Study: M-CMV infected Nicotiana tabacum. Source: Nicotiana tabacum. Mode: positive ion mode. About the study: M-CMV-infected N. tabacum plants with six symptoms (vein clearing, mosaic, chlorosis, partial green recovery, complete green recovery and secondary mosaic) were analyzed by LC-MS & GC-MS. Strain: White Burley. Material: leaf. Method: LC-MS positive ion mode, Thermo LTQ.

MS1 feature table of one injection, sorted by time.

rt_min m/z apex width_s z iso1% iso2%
1.30 341.2 8.5e4 3 - - -
1.31 179.1 1.1e6 1 1 14 -
1.31 357.2 5.2e5 1 1 24 4
1.31 124.1 2.5e5 2 1 8 4
1.31 482.3 8.4e4 2 1 24 12
1.31 332.2 3.4e5 2 1 17 2
1.31 321.1 7.6e4 3 - - -
1.32 161.1 1.0e7 2 1 13 -
1.32 289.9 2.4e5 2 1 25 24
1.32 320.7 1.8e5 2 1 31 -
1.32 234.0 9.0e4 2 - - -
1.33 515.4 8.1e5 2 1 28 7
1.33 130.0 7.6e5 2 1 7 -
1.33 259.0 4.5e5 2 1 12 6
1.33 146.9 6.8e5 2 1 12 -
1.36 371.0 7.5e5 2 1 18 5
1.36 249.2 1.6e5 1 1 13 -
1.37 138.1 6.5e6 1 1 9 1
1.37 186.1 6.0e6 2 1 11 2
1.37 367.0 2.4e5 1 1 20 -
1.37 323.1 1.7e5 1 - - -
1.37 182.1 1.4e6 1 1 11 2
1.38 425.8 1.7e5 3 1 20 9
1.38 357.3 9.1e4 2 1 21 -
1.38 245.0 8.2e5 2 1 12 -
1.38 488.9 4.6e5 2 1 22 6
1.38 261.9 1.2e5 2 1 17 -
1.39 142.1 8.9e4 2 - - -
1.40 324.8 1.2e5 2 1 24 -
1.41 256.1 2.2e5 2 1 11 6
1.42 136.0 2.1e5 2 - - -
1.42 119.0 8.0e4 3 - - -
1.44 235.9 7.7e4 4 - - -
1.44 324.4 7.2e4 3 - - -
1.45 168.1 8.4e4 2 - - -
1.46 205.0 4.9e5 2 1 10 -
1.46 188.1 1.0e5 2 - - -
1.47 254.3 1.2e5 2 1 23 -
1.48 248.1 1.4e5 2 1 18 11
1.48 132.0 5.0e6 2 1 7 -
